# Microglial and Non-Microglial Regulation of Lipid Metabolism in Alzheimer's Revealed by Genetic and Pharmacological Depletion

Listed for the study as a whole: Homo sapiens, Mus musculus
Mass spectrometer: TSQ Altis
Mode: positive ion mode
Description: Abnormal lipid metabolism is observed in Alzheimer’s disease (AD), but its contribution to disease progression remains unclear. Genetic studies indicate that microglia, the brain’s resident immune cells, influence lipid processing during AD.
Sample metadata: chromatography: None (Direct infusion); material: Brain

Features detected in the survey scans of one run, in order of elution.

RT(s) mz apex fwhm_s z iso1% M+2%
17 662.7 2.7e5 2 - - -
17 636.0 2.6e5 12 - - -
17 625.4 2.6e5 14 - - -
17 661.0 2.6e5 6 - - -
17 529.9 2.5e5 4 - - -
17 644.8 2.4e5 5 - - -
17 913.9 2.4e5 13 - - -
17 991.8 1.2e5 9 - - -
17 611.4 2.5e5 6 - - -
17 966.5 1.5e5 17 - - -
18 615.8 2.9e5 19 - - -
18 644.3 2.3e5 22 - - -
18 949.4 1.7e5 19 - - -
18 656.2 2.6e5 9 - - -
18 643.4 2.4e5 4 - - -
18 618.8 2.2e5 9 - - -
18 977.1 2.0e5 5 1 82 -
18 970.2 1.8e5 4 - - -
18 610.5 1.8e5 2 - - -
19 647.9 2.3e5 6 - - -
19 580.6 2.9e5 7 - - -
19 911.8 2.0e5 8 - - -
20 640.2 2.6e5 3 - - -
20 613.7 2.4e5 15 - - -
20 912.2 2.4e5 7 - - -
20 936.8 2.0e5 4 - - -
20 945.0 1.8e5 5 - - -
21 624.3 2.6e5 19 - - -
21 657.9 2.3e5 7 - - -
21 990.9 2.2e5 8 - - -
21 517.6 2.2e5 5 - - -
21 897.2 2.1e5 9 - - -
21 965.8 1.4e5 14 - - -
21 596.3 2.6e5 17 - - -
21 685.6 2.4e5 4 - - -
22 597.4 2.8e5 5 - - -
22 655.0 2.5e5 8 - - -
22 958.7 2.4e5 12 - - -
22 635.8 2.3e5 4 - - -
22 662.9 2.2e5 6 - - -
22 994.7 2.0e5 8 - - -
22 610.1 1.9e5 8 - - -
22 634.9 1.9e5 7 - - -
22 671.9 1.5e5 5 - - -
22 678.0 1.4e5 6 - - -
22 602.8 2.8e5 4 - - -
22 560.7 2.7e5 22 - - -
22 954.5 2.2e5 12 - - -
22 921.4 2.0e5 10 - - -
22 939.2 1.5e5 7 - - -
23 614.9 2.3e5 7 - - -
23 958.0 2.1e5 5 - - -
23 861.0 1.8e5 3 - - -
23 602.1 2.6e5 5 - - -
23 893.0 1.6e5 4 - - -
24 717.7 2.8e5 6 - - -
24 580.2 2.7e5 6 - - -
24 541.9 2.6e5 4 - - -
24 610.5 2.4e5 12 - - -
24 641.9 2.0e5 9 - - -
24 941.9 1.6e5 10 - - -
24 578.2 2.1e5 7 - - -
25 520.2 2.4e5 44 - - -
25 578.9 2.3e5 12 - - -
25 987.9 1.3e5 5 - - -
25 644.5 2.7e5 17 - - -
25 638.7 2.7e5 2 - - -
25 911.4 2.1e5 18 - - -
25 927.8 2.0e5 5 - - -
25 971.1 1.5e5 12 - - -
26 667.8 2.2e5 4 - - -
26 540.4 1.9e5 5 - - -
26 998.9 1.8e5 6 - - -
26 993.7 1.7e5 3 - - -
26 618.1 2.8e5 8 - - -
26 662.3 2.6e5 14 - - -
26 527.8 2.5e5 4 - - -
26 567.5 2.1e5 3 - - -
26 958.3 2.0e5 5 - - -
26 568.9 1.8e5 7 - - -
27 551.8 2.9e5 5 - - -
27 903.5 2.4e5 19 - - -
27 715.8 2.2e5 7 - - -
27 622.9 1.9e5 10 - - -
27 580.5 2.7e5 8 - - -
27 862.1 2.0e5 4 - - -
27 586.8 1.9e5 3 - - -
27 984.4 1.7e5 5 - - -
27 979.8 1.5e5 15 - - -
28 592.7 2.9e5 8 - - -
28 546.7 2.8e5 5 - - -
28 643.4 2.8e5 16 - - -
28 712.1 2.7e5 6 - - -
28 877.9 2.1e5 4 - - -
28 542.9 1.9e5 8 - - -
28 959.3 1.9e5 7 - - -
28 961.1 1.8e5 8 - - -
28 905.9 1.6e5 5 - - -
28 924.8 1.6e5 3 - - -
28 983.2 1.2e5 6 - - -
28 629.8 2.9e5 6 - - -
28 672.7 2.4e5 11 - - -
28 658.2 2.3e5 7 - - -
29 639.2 2.9e5 9 - - -
29 670.9 2.4e5 4 - - -
29 611.6 2.1e5 5 - - -
29 939.2 1.8e5 4 - - -
29 883.9 1.7e5 5 - - -
29 508.5 1.5e5 6 - - -
29 663.2 2.9e5 5 - - -
29 594.7 2.9e5 3 - - -
29 506.4 2.8e5 4 - - -
29 865.7 2.7e5 5 - - -
29 593.9 2.4e5 10 - - -
29 902.8 2.4e5 3 - - -
29 972.4 2.3e5 15 - - -
29 612.6 2.2e5 4 - - -
29 712.8 2.2e5 4 - - -
29 935.1 2.0e5 4 - - -
29 911.7 1.6e5 6 - - -
30 640.2 2.4e5 4 - - -
30 622.1 2.3e5 11 - - -
30 607.9 2.2e5 11 - - -
30 964.5 1.7e5 13 - - -
30 989.3 1.4e5 8 - - -
30 628.4 2.6e5 9 - - -
30 889.7 2.5e5 3 - - -
30 540.9 2.2e5 5 - - -
30 617.8 2.1e5 4 - - -
30 952.6 1.9e5 4 - - -
30 997.9 1.8e5 9 - - -
30 954.9 1.7e5 5 - - -
30 966.3 1.6e5 5 1 97 -
30 956.9 1.5e5 3 - - -
30 882.0 1.4e5 7 - - -
31 580.2 2.9e5 12 - - -
31 870.9 2.4e5 4 - - -
31 627.9 2.1e5 9 - - -
31 972.2 2.0e5 2 - - -
31 646.6 1.9e5 3 - - -
31 861.2 1.8e5 4 - - -
32 579.2 2.8e5 5 - - -
32 877.1 2.6e5 6 - - -
32 569.9 2.3e5 14 - - -
32 520.7 2.2e5 8 - - -
32 525.7 2.1e5 3 - - -
32 612.1 2.1e5 3 - - -
32 984.8 1.3e5 4 - - -
32 618.4 2.7e5 14 - - -
32 656.3 2.5e5 9 - - -
32 581.5 2.1e5 16 - - -
32 963.8 1.5e5 11 - - -
33 887.5 2.4e5 7 - - -
33 658.9 1.8e5 7 - - -
33 923.7 1.5e5 6 - - -
33 954.1 1.4e5 7 - - -
33 911.0 2.4e5 9 - - -
33 970.5 1.9e5 28 - - -
33 619.8 1.8e5 4 - - -
34 615.3 2.8e5 12 - - -
34 611.3 2.6e5 3 - - -
34 661.0 2.2e5 5 - - -
34 950.6 1.9e5 15 - - -
34 990.2 2.3e5 11 - - -
34 921.3 2.1e5 5 - - -
34 957.6 1.9e5 10 - - -
34 965.7 1.7e5 9 - - -
34 986.0 1.3e5 3 - - -
35 540.1 2.5e5 10 - - -
35 588.9 2.3e5 8 - - -
35 665.2 2.2e5 17 - - -
35 654.1 2.0e5 3 - - -
35 862.2 2.8e5 4 1 74 -
35 579.0 2.6e5 10 - - -
35 604.9 2.6e5 4 - - -
36 521.8 2.2e5 5 - - -
36 581.0 2.6e5 12 - - -
36 661.8 2.5e5 6 - - -
36 644.0 2.4e5 5 - - -
37 579.9 2.8e5 10 - - -
37 945.0 2.0e5 7 - - -
37 591.6 2.0e5 2 - - -
37 927.7 1.6e5 6 - - -
37 646.3 2.8e5 14 - - -
37 504.5 2.5e5 7 - - -
37 719.1 2.3e5 5 - - -
37 998.0 1.8e5 3 - - -
37 915.9 1.5e5 3 - - -
38 585.2 2.5e5 6 - - -
38 540.4 2.2e5 8 - - -
38 908.9 1.9e5 6 - - -
38 626.6 1.9e5 4 - - -
38 953.7 1.8e5 4 - - -
38 925.7 1.6e5 7 - - -
38 591.3 2.5e5 16 - - -
38 966.3 2.1e5 8 - - -
38 623.4 2.1e5 4 - - -
38 917.9 1.7e5 7 - - -
39 587.7 2.7e5 4 - - -
39 883.6 2.4e5 6 - - -
39 507.8 2.4e5 7 - - -
39 921.7 2.2e5 5 - - -
39 864.0 2.1e5 3 - - -
40 879.8 2.8e5 10 - - -
40 527.4 2.6e5 6 - - -
40 994.2 2.5e5 7 - - -
40 855.7 2.3e5 5 - - -
40 967.6 1.6e5 18 - - -
40 546.4 2.7e5 5 - - -
41 979.3 1.9e5 23 - - -
41 647.6 2.6e5 6 - - -
41 885.9 2.5e5 9 - - -
41 615.6 2.4e5 5 - - -
41 619.7 2.4e5 6 - - -
42 573.1 2.8e5 5 - - -
42 971.6 1.8e5 7 - - -
43 663.4 2.9e5 18 - - -
43 888.3 2.8e5 4 - - -
43 624.5 2.8e5 10 - - -
43 580.7 2.8e5 6 - - -
43 662.1 2.6e5 5 - - -
43 993.1 2.5e5 4 - - -
43 965.3 2.4e5 7 - - -
43 653.7 2.2e5 4 - - -
43 963.0 2.1e5 4 - - -
43 540.2 2.3e5 4 - - -
43 560.0 2.2e5 2 - - -
43 715.8 2.1e5 4 - - -
44 998.6 2.9e5 8 - - -
44 923.4 2.9e5 5 - - -
44 955.8 2.8e5 5 - - -
44 625.6 2.8e5 5 - - -
44 975.1 2.4e5 6 - - -
44 886.8 2.8e5 5 - - -
44 579.4 2.7e5 6 - - -
44 667.1 2.7e5 5 - - -
44 655.8 2.7e5 11 - - -
44 969.9 2.6e5 9 - - -
44 941.1 2.6e5 4 - - -
44 644.2 2.4e5 9 - - -
44 865.0 2.4e5 4 - - -
44 965.9 2.4e5 6 - - -
44 940.2 2.3e5 7 - - -
45 718.1 2.8e5 6 - - -
45 989.6 2.7e5 10 - - -
45 995.4 2.7e5 10 - - -
45 875.3 2.6e5 5 - - -
45 984.1 2.6e5 6 - - -
45 963.9 2.4e5 6 - - -
45 636.8 2.9e5 6 - - -
45 626.3 2.8e5 4 - - -
45 916.0 2.8e5 4 - - -
45 663.9 2.7e5 5 - - -
45 611.8 2.7e5 6 - - -
45 712.0 2.6e5 7 - - -
46 589.7 2.9e5 13 - - -
46 748.8 2.9e5 5 - - -
46 977.7 2.9e5 6 - - -
46 913.0 2.9e5 5 - - -
46 612.4 2.8e5 21 - - -
46 608.0 2.7e5 7 - - -
46 631.9 2.4e5 9 - - -
46 578.0 1.7e5 3 - - -
46 987.4 2.9e5 8 - - -
46 998.9 2.6e5 12 - - -
46 970.9 2.2e5 10 - - -
47 990.9 2.8e5 261 - - -
47 900.8 2.5e5 5 - - -
47 614.5 2.3e5 3 - - -
47 866.2 2.9e5 9 - - -
47 628.9 2.8e5 4 - - -
47 862.1 2.8e5 5 - - -
48 924.9 2.8e5 11 - - -
48 936.0 2.7e5 9 - - -
48 992.6 2.7e5 16 - - -
48 989.9 2.6e5 7 - - -
48 981.4 2.5e5 10 - - -
48 653.8 2.1e5 3 - - -
48 971.9 2.9e5 257 - - -
48 952.5 2.8e5 263 - - -
48 925.3 2.5e5 11 - - -
48 985.5 2.4e5 14 - - -
48 955.1 2.1e5 8 - - -
49 996.5 2.9e5 17 1 96 -
49 951.3 2.9e5 258 - - -
49 876.0 2.9e5 5 - - -
49 583.8 2.8e5 9 - - -
49 625.8 2.6e5 255 - - -
49 941.9 2.6e5 4 - - -
49 627.0 2.9e5 12 - - -
49 630.1 2.9e5 7 - - -
49 952.9 2.8e5 258 - - -
49 507.5 2.8e5 6 - - -
49 922.3 2.8e5 11 - - -
49 973.6 2.7e5 6 - - -
50 923.7 2.9e5 6 - - -
50 950.1 2.9e5 6 - - -
50 617.9 2.8e5 17 - - -
50 957.3 2.7e5 11 - - -
50 918.2 2.6e5 4 - - -
50 626.6 2.5e5 5 - - -
50 609.3 2.4e5 3 - - -
50 892.1 2.9e5 7 - - -
50 993.6 2.9e5 9 - - -
50 541.3 2.8e5 21 - - -
50 919.2 2.7e5 6 - - -
50 614.3 2.4e5 7 - - -
50 968.3 2.3e5 11 - - -
50 517.8 2.2e5 7 - - -
50 964.9 2.1e5 7 - - -
51 581.9 2.9e5 10 - - -
51 623.3 2.9e5 7 - - -
51 983.8 2.9e5 255 1 88 -
51 619.4 2.5e5 4 - - -
51 571.8 2.9e5 8 - - -
51 616.0 2.8e5 8 - - -
51 611.4 2.7e5 7 - - -
51 578.4 2.6e5 4 - - -
51 654.8 2.5e5 11 - - -
51 534.5 2.3e5 3 - - -
51 542.5 2.2e5 4 - - -
52 959.2 2.7e5 265 - - -
52 713.9 2.7e5 11 - - -
52 607.9 2.6e5 4 - - -
52 543.9 2.6e5 7 - - -
52 923.4 2.8e5 255 - - -
52 951.8 2.7e5 7 - - -
52 853.1 2.4e5 4 - - -
52 570.1 2.1e5 6 - - -
53 520.4 2.8e5 13 - - -
53 919.4 2.8e5 6 - - -
53 514.4 2.8e5 6 - - -
53 608.4 2.7e5 7 - - -
53 646.7 2.7e5 16 - - -
53 644.1 2.5e5 7 - - -
53 960.3 2.9e5 6 - - -
53 826.8 2.8e5 7 - - -
53 639.7 2.8e5 259 - - -
53 910.6 2.8e5 2 - - -
53 628.5 2.7e5 17 - - -
53 982.9 2.5e5 253 - - -
53 990.1 2.5e5 6 - - -
53 989.1 2.5e5 265 - - -
54 938.9 2.9e5 5 - - -
54 877.1 2.9e5 5 - - -
54 579.5 2.7e5 13 - - -
54 982.4 2.7e5 10 - - -
54 993.8 2.6e5 259 - - -
54 522.6 2.4e5 6 - - -
54 992.1 2.2e5 254 - - -
54 975.5 2.8e5 265 - - -
54 643.7 2.7e5 6 - - -
54 529.6 2.4e5 3 - - -
55 612.8 2.9e5 13 - - -
55 916.0 2.7e5 6 - - -
55 928.4 2.9e5 253 - - -
55 889.0 2.9e5 3 - - -
55 973.5 2.8e5 265 - - -
55 988.6 2.7e5 254 - - -
55 972.5 2.7e5 19 - - -
55 943.2 2.7e5 249 - - -
55 967.3 2.6e5 257 - - -
56 685.6 2.9e5 257 - - -
56 950.6 2.6e5 5 - - -
56 537.8 2.9e5 4 - - -
56 618.2 2.7e5 8 - - -
56 582.3 2.7e5 4 - - -
57 959.7 2.9e5 261 - - -
57 673.7 2.8e5 245 - - -
57 504.1 2.8e5 11 - - -
57 878.1 2.8e5 252 - - -
57 923.9 2.8e5 250 - - -
57 993.3 2.6e5 246 - - -
57 981.3 2.6e5 256 - - -
57 954.0 2.5e5 248 - - -
57 668.1 2.9e5 248 - - -
57 521.0 2.9e5 5 - - -
57 963.9 2.7e5 4 - - -
57 942.6 2.4e5 252 - - -
57 520.2 2.4e5 5 - - -
58 580.8 2.9e5 4 - - -
58 868.0 2.7e5 244 1 75 -
58 905.0 2.7e5 253 - - -
58 614.2 2.6e5 248 - - -
58 955.4 2.5e5 252 - - -
58 517.7 2.2e5 4 - - -
59 899.2 2.9e5 243 - - -
59 987.4 2.8e5 266 - - -
59 986.5 2.8e5 264 - - -
59 961.3 2.8e5 263 - - -
59 608.0 2.8e5 252 - - -
59 617.9 2.7e5 245 - - -
59 518.2 2.6e5 9 - - -
59 889.0 2.6e5 258 - - -
59 971.0 2.5e5 247 - - -
59 983.4 2.4e5 256 - - -
59 936.0 2.9e5 249 - - -
59 967.6 2.9e5 259 - - -
59 618.5 2.8e5 254 - - -
59 540.1 2.7e5 16 - - -
